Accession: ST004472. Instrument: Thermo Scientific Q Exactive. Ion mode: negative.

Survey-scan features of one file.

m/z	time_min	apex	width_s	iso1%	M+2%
183.066	4.28	1.5e5	22	-	-
365.117	4.28	1.2e5	8	21	-
143.107	4.29	1.0e6	9	9	-
555.272	4.29	9.7e5	6	30	-
333.091	4.29	3.2e5	7	21	-
200.050	4.29	1.4e5	9	-	-
202.091	4.29	6.8e5	6	10	4
148.040	4.29	4.8e5	128	-	-
246.992	4.29	1.4e5	19	-	-
554.316	4.29	1.3e5	6	-	-
154.014	4.29	1.2e5	29	-	-
507.272	4.30	2.7e5	7	32	-
429.337	4.30	1.5e5	5	33	-
381.192	4.31	3.2e5	7	22	-
267.090	4.31	4.6e5	6	-	-
345.087	4.31	1.8e5	14	-	-
417.168	4.31	1.2e5	8	28	37
116.050	4.31	1.2e5	6	-	-
129.092	4.32	4.7e5	10	-	-
265.075	4.32	7.1e5	6	9	4
255.052	4.32	3.7e5	5	14	-
738.507	4.33	3.8e5	4	48	15
358.296	4.33	2.2e5	4	24	-
215.015	4.33	1.9e5	8	-	-
762.507	4.33	5.9e5	4	44	-
334.252	4.33	3.9e5	4	21	32
764.522	4.33	2.8e5	4	44	-
766.538	4.33	2.0e5	3	44	-
467.155	4.34	1.3e5	8	29	-
216.981	4.35	1.3e5	9	-	-
261.034	4.36	1.8e5	4	-	-
426.185	4.36	1.4e5	6	30	36
845.567	4.36	3.4e5	9	-	-
864.531	4.36	3.2e5	6	59	-
192.066	4.36	2.1e5	9	-	-
888.575	4.36	2.0e5	6	51	-
868.561	4.36	1.9e5	7	-	-
892.605	4.36	1.5e5	7	51	-
847.563	4.36	1.3e5	8	-	-
71.013	4.37	7.6e5	27	4	-
219.175	4.38	1.6e5	181	-	-
844.564	4.39	6.3e5	8	-	-
147.066	4.39	2.8e5	12	-	-
846.561	4.39	2.5e5	8	-	-
171.056	4.39	1.3e5	21	-	-
864.575	4.40	9.4e5	6	53	-
868.606	4.40	4.7e5	9	58	17
814.515	4.40	2.5e5	7	52	-
96.970	4.40	2.4e5	45	-	-
843.535	4.40	2.0e5	4	-	-
838.559	4.41	2.1e5	6	48	-
313.099	4.42	3.2e5	7	11	33
277.122	4.42	1.3e5	7	-	-
816.575	4.47	8.2e5	8	50	12
790.515	4.47	1.3e5	7	54	-
121.040	4.48	4.6e5	16	-	-
255.985	4.57	1.5e5	28	-	-
105.989	4.59	1.2e5	123	-	-
224.007	4.85	2.7e5	173	-	-
332.059	4.85	2.9e5	44	12	36
208.934	4.86	2.0e5	75	-	-
171.004	4.89	1.9e5	175	-	-
356.103	4.89	1.3e5	41	-	-
169.007	4.91	1.9e5	175	-	-
222.010	5.04	2.1e5	173	-	-
226.004	5.18	1.3e5	173	-	-
330.919	5.58	1.3e5	137	-	-
295.609	5.91	3.0e5	78	-	-
153.981	6.20	1.6e5	62	-	-
106.041	6.44	1.2e5	2	-	-
169.070	6.66	6.6e5	83	9	-
206.040	6.66	6.3e5	78	10	-
138.056	6.66	4.4e5	80	-	-
151.059	6.66	2.1e5	85	-	-
166.051	6.68	6.9e5	87	-	-
122.061	6.70	3.1e5	77	-	-
839.336	6.86	1.2e5	30	-	-
236.105	7.00	3.0e5	15	-	-
221.154	7.00	2.1e5	14	-	-
183.060	7.05	1.5e5	58	-	-
838.671	7.06	1.4e5	33	-	-
481.322	7.09	1.5e5	10	-	-
515.326	7.09	1.2e5	24	-	-
118.041	7.10	1.3e5	64	-	-
149.024	7.11	1.2e5	21	-	-
501.653	7.13	1.2e5	18	-	-
267.090	7.15	1.4e5	8	-	-
265.075	7.16	1.8e5	9	-	-
254.623	7.16	1.4e5	3	-	-
286.604	7.16	6.7e5	5	27	-
294.601	7.17	2.8e5	5	32	-
327.959	7.17	1.6e5	3	-	-
200.050	7.17	1.3e5	7	-	-
328.162	7.17	7.7e5	4	40	-
461.249	7.17	7.6e5	4	51	-
341.170	7.17	5.1e5	4	41	-
923.503	7.17	3.5e5	5	58	23
83.025	7.17	3.1e5	12	-	-
241.030	7.17	2.7e5	7	-	-
314.081	7.17	2.5e5	3	-	-
296.607	7.17	1.9e5	4	-	-
243.046	7.17	1.7e5	8	-	-
294.619	7.17	1.4e5	4	-	-
592.225	7.17	1.3e5	6	-	-
122.976	7.18	5.1e5	5	-	-
885.549	7.18	4.3e5	4	-	-
348.177	7.18	4.1e5	3	42	-
117.019	7.18	4.0e5	4	-	-
329.170	7.18	3.6e5	4	35	-
335.152	7.18	2.5e5	4	48	-
270.618	7.18	2.5e5	4	-	-
580.361	7.18	2.4e5	3	-	-
356.175	7.18	2.1e5	4	48	-
289.616	7.18	1.3e5	4	-	-
299.076	7.18	1.2e5	1	-	-
643.288	7.18	6.2e5	4	-	-
208.986	7.18	3.1e5	15	-	-
467.155	7.18	2.9e5	4	-	-
460.216	7.18	2.4e5	3	-	-
488.247	7.18	2.2e5	4	-	-
189.004	7.18	2.2e5	4	-	-
297.614	7.18	2.2e5	3	-	-
327.154	7.18	2.1e5	3	-	-
201.055	7.18	1.9e5	13	-	-
349.167	7.18	1.8e5	3	-	-
161.009	7.18	1.8e5	4	-	-
144.045	7.18	1.7e5	4	-	-
263.130	7.18	1.6e5	4	-	-
464.247	7.18	1.6e5	3	-	-
581.319	7.18	1.5e5	4	-	-
252.054	7.18	1.5e5	5	-	-
351.165	7.18	1.4e5	2	-	-
558.757	7.18	1.3e5	4	-	-
226.012	7.18	1.3e5	5	-	-
377.218	7.18	1.2e5	4	-	-
179.035	7.18	1.2e5	4	-	-
329.086	7.18	1.2e5	3	-	-
242.176	7.18	1.2e5	4	-	-
508.340	7.19	7.0e5	4	29	-
336.159	7.19	5.8e5	4	41	-
604.317	7.19	4.4e5	4	35	40
343.149	7.19	3.8e5	3	35	-
528.309	7.19	3.5e5	4	34	-
576.286	7.19	3.1e5	4	-	-
218.034	7.19	2.9e5	47	-	-
466.293	7.19	2.1e5	4	-	-
490.264	7.19	2.1e5	3	-	-
572.348	7.19	2.0e5	4	-	-
446.201	7.19	1.8e5	4	-	-
697.356	7.19	1.7e5	4	-	-
834.526	7.19	1.3e5	4	-	-
933.532	7.19	1.3e5	4	-	-
177.040	7.19	1.2e5	4	-	-
410.200	7.19	9.5e5	4	24	-
476.278	7.19	6.9e5	4	28	-
317.160	7.19	6.1e5	4	24	-
478.294	7.19	5.7e5	4	22	-
433.235	7.19	3.0e5	5	32	-
142.998	7.19	2.9e5	11	-	-
886.552	7.19	2.8e5	3	29	-
260.104	7.19	2.8e5	5	-	-
626.346	7.19	2.7e5	4	38	-
857.517	7.19	2.2e5	4	62	-
339.145	7.19	2.0e5	3	-	-
206.082	7.19	2.0e5	5	-	-
412.217	7.19	1.8e5	4	-	-
481.236	7.19	1.6e5	4	-	-
327.181	7.19	1.6e5	5	-	-
806.497	7.19	1.5e5	4	-	-
448.216	7.19	1.5e5	3	-	-
333.192	7.19	1.4e5	4	-	-
436.216	7.19	1.4e5	3	-	-
429.650	7.19	1.3e5	2	-	-
437.267	7.19	1.3e5	4	-	-
620.335	7.19	1.3e5	4	-	-
542.243	7.19	1.2e5	3	-	-
436.245	7.19	1.2e5	4	-	-
192.066	7.20	9.1e5	7	13	-
544.317	7.20	6.4e5	4	28	37
305.160	7.20	5.3e5	5	20	-
319.176	7.20	4.1e5	5	-	-
645.303	7.20	2.9e5	3	29	-
514.659	7.20	2.8e5	5	23	-
496.268	7.20	2.8e5	4	-	-
504.309	7.20	2.8e5	4	29	-
544.267	7.20	2.7e5	4	32	-
644.291	7.20	2.7e5	4	-	-
597.305	7.20	2.4e5	4	32	-
313.238	7.20	1.9e5	3	-	-
171.056	7.20	1.8e5	4	-	-
315.145	7.20	1.6e5	5	-	-
435.251	7.20	1.6e5	4	-	-
197.072	7.20	1.6e5	4	-	-
810.528	7.20	1.5e5	4	68	-
462.232	7.20	1.5e5	3	-	-
245.093	7.20	1.4e5	9	-	-
478.227	7.20	1.4e5	3	-	-
147.066	7.20	1.4e5	33	-	-
408.185	7.20	1.4e5	4	-	-
530.694	7.20	1.3e5	4	-	-
594.242	7.20	1.2e5	5	-	-
337.167	7.20	1.2e5	5	-	-
595.288	7.20	6.2e5	5	30	-
568.266	7.20	3.9e5	4	31	-
457.236	7.20	2.0e5	4	-	-
513.919	7.20	1.9e5	3	-	-
528.284	7.20	1.6e5	4	-	-
96.970	7.20	1.5e5	16	-	-
224.165	7.20	1.4e5	12	-	-
398.104	7.20	1.2e5	6	-	-
209.045	7.20	1.1e5	4	-	-
331.176	7.21	2.3e5	5	-	-
134.894	7.21	1.9e5	8	-	-
96.960	7.21	1.3e5	7	-	-
140.986	7.21	1.3e5	6	-	-
100.004	7.22	2.7e5	10	-	-
498.262	7.22	1.8e5	4	-	-
345.087	7.22	1.4e5	6	-	-
198.034	7.22	1.2e5	3	-	-
208.934	7.23	2.6e5	11	-	-
409.236	7.23	1.9e5	5	-	-
462.286	7.23	1.3e5	4	-	-
365.246	7.23	1.3e5	7	-	-
162.839	7.24	5.9e5	2	-	-
226.996	7.24	3.5e5	11	-	-
622.997	7.24	1.8e5	22	-	-
598.492	7.24	1.8e5	43	-	-
625.993	7.24	1.5e5	10	-	-
160.842	7.24	5.7e5	2	-	-
285.126	7.24	4.3e5	7	-	-
578.325	7.24	2.3e5	4	-	-
228.993	7.25	1.2e5	14	-	-
571.288	7.25	2.0e5	6	-	-
621.998	7.29	1.9e5	21	-	-
624.994	7.29	1.3e5	22	-	-
663.291	7.29	1.1e5	6	-	-
732.664	7.33	1.3e5	6	-	-
231.077	7.33	4.4e5	12	16	-
661.275	7.35	4.2e5	6	-	-
530.279	7.36	5.1e5	8	-	-
330.134	7.37	1.5e5	6	-	-
874.006	7.38	1.6e5	10	-	-
70.927	7.38	1.2e5	6	-	-
77.015	7.38	1.4e5	63	-	-
784.003	7.38	1.3e5	31	-	-
692.003	7.41	2.2e5	9	-	-
596.495	7.41	2.0e5	15	-	-
141.029	7.42	1.4e5	24	-	-
70.965	7.42	1.3e5	11	-	-
143.027	7.42	1.2e5	11	-	-
698.660	7.43	1.3e5	8	-	-
178.051	7.43	1.8e5	8	-	-
172.098	7.50	1.9e5	9	-	-
498.262	7.51	5.1e5	7	29	31
783.005	7.51	2.6e5	40	-	-
528.263	7.51	2.5e5	8	-	-
263.628	7.53	1.9e5	8	32	-
784.336	7.53	2.7e5	33	-	-
462.286	7.53	2.1e5	5	-	-
335.171	7.53	1.8e5	7	-	-
802.669	7.53	1.8e5	32	-	-
70.965	7.53	1.3e5	5	-	-
839.503	7.53	1.3e5	27	-	-
143.027	7.53	1.3e5	15	-	-
518.654	7.54	2.2e5	36	-	-
595.497	7.54	1.5e5	43	-	-
643.660	7.54	1.4e5	25	-	-
356.482	7.55	1.2e5	27	-	-
500.278	7.56	5.8e5	6	32	35
514.993	7.56	2.5e5	41	-	-
158.082	7.56	2.4e5	40	-	-
873.340	7.56	1.7e5	27	-	-
767.335	7.56	1.6e5	22	-	-
622.664	7.56	1.4e5	2	-	-
871.342	7.56	1.2e5	4	-	-
695.665	7.56	1.2e5	16	-	-
623.996	7.57	2.5e5	41	-	-
392.318	7.57	1.2e5	37	-	-
464.301	7.57	8.5e5	7	29	5
697.995	7.57	2.3e5	36	-	-
277.129	7.57	1.8e5	6	-	-
675.001	7.57	1.2e5	25	-	-
234.048	7.57	1.2e5	27	-	-
659.331	7.58	2.2e5	14	-	-
319.241	7.58	1.4e5	32	-	-
555.321	7.58	1.2e5	36	-	-
243.062	7.59	2.4e5	21	-	-
597.494	7.59	1.8e5	44	-	-
836.507	7.60	1.5e5	26	-	-
678.995	7.60	1.4e5	11	-	-
639.000	7.60	1.2e5	14	-	-
659.996	7.61	2.3e5	32	-	-
123.048	7.61	3.0e5	36	-	-
568.995	7.61	2.0e5	31	-	-
766.003	7.61	2.0e5	19	-	-
927.673	7.61	1.2e5	6	-	-
501.652	7.63	2.4e5	36	-	-
570.992	7.63	1.9e5	32	-	-
874.671	7.63	1.8e5	4	-	-
137.986	7.63	1.7e5	34	-	-
173.004	7.63	4.4e5	206	-	-
304.978	7.63	2.4e5	44	-	-
519.320	7.63	1.6e5	19	-	-
447.984	7.63	1.5e5	29	-	-
87.999	7.63	1.2e5	20	-	-
498.324	7.64	8.7e5	40	-	-
410.984	7.64	6.0e5	44	-	-
838.005	7.64	5.8e5	40	-	-
837.339	7.64	3.8e5	39	-	-
385.481	7.64	3.6e5	42	-	-
658.000	7.64	2.1e5	19	-	-
542.493	7.64	2.0e5	45	-	-
660.662	7.64	1.9e5	15	-	-
729.335	7.64	1.8e5	7	-	-
391.653	7.64	1.6e5	2	-	-
837.672	7.64	1.2e5	8	-	-
382.486	7.64	9.3e5	43	-	-
275.481	7.64	4.1e5	44	-	-
840.002	7.64	3.4e5	40	-	-
408.987	7.66	7.8e5	43	-	-
838.671	7.66	3.4e5	40	-	-
550.661	7.66	2.5e5	20	-	-
462.323	7.66	2.5e5	17	-	-
246.991	7.66	1.7e5	8	-	-
786.999	7.66	1.6e5	4	-	-
549.996	7.66	1.6e5	23	-	-
459.993	7.67	1.9e5	37	-	-
483.319	7.67	1.5e5	7	-	-
426.988	7.67	4.9e5	37	-	-
496.993	7.67	4.4e5	40	-	-
434.490	7.67	4.2e5	37	-	-
766.669	7.67	1.9e5	25	-	-
541.495	7.67	1.5e5	24	-	-
384.483	7.68	6.1e5	43	-	-
281.036	7.68	5.0e5	22	-	-
144.030	7.68	4.8e5	32	-	-
100.040	7.68	2.0e5	26	-	-
140.922	7.68	1.6e5	28	-	-
70.926	7.68	1.5e5	28	-	-
87.946	7.68	1.2e5	34	-	-
71.013	7.68	2.5e5	11	-	-
439.483	7.68	2.2e5	39	47	-
731.999	7.69	1.9e5	7	-	-
408.654	7.69	1.8e5	27	-	-
498.657	7.69	1.5e5	24	-	-
764.671	7.69	1.4e5	10	-	-
767.999	7.69	1.3e5	7	-	-
657.333	7.69	1.4e5	20	-	-
694.999	7.69	1.2e5	28	-	-
108.029	7.70	4.1e5	37	-	-
146.028	7.70	4.0e5	7	-	-
178.949	7.70	1.7e5	42	-	-
98.025	7.70	3.9e5	16	-	-
116.035	7.70	2.1e5	41	-	-
482.654	7.70	1.9e5	24	-	-
840.667	7.70	1.3e5	26	-	-
490.489	7.71	6.0e5	44	-	-
425.656	7.71	2.1e5	37	-	-
658.665	7.71	2.0e5	28	-	-
413.980	7.71	2.0e5	43	-	-
694.334	7.71	1.4e5	22	-	-
872.008	7.72	1.6e5	22	-	-
589.325	7.72	1.2e5	15	-	-
427.653	7.73	5.2e5	38	-	-
836.008	7.73	4.1e5	40	-	-
426.322	7.73	3.6e5	36	12	-
196.973	7.73	1.3e5	43	-	-
445.987	7.74	4.1e5	33	-	-
730.002	7.74	2.3e5	21	-	-
587.994	7.74	2.0e5	10	-	-
530.279	7.74	1.6e5	6	-	-
445.321	7.74	5.1e5	38	-	-
463.654	7.74	2.4e5	12	-	-
464.320	7.74	2.2e5	22	-	-
802.004	7.74	1.7e5	12	-	-
545.489	7.74	1.5e5	26	-	-
486.495	7.74	1.2e5	43	-	-
515.326	7.75	3.2e5	29	-	-
479.991	7.75	2.6e5	26	-	-
131.035	7.75	1.7e5	41	-	-
493.484	7.75	1.7e5	44	-	-
834.011	7.75	1.3e5	13	-	-
133.014	7.75	1.2e5	18	-	-
141.973	7.75	1.2e5	44	-	-
352.989	7.75	3.8e5	43	-	-
443.990	7.75	3.0e5	42	-	-
543.492	7.75	2.2e5	32	-	-
642.329	7.75	2.0e5	31	-	-
333.477	7.75	1.9e5	35	-	-
443.324	7.75	1.8e5	15	-	-
786.333	7.75	1.5e5	10	-	-
142.919	7.75	1.3e5	15	-	-
517.989	7.76	6.7e5	43	-	-
487.493	7.76	2.8e5	41	-	-
274.482	7.76	2.8e5	43	-	-
458.995	7.76	2.0e5	42	-	-
835.342	7.76	2.0e5	32	-	-
605.662	7.76	1.9e5	27	-	-
678.330	7.76	1.9e5	15	-	-
676.333	7.76	1.8e5	6	-	-
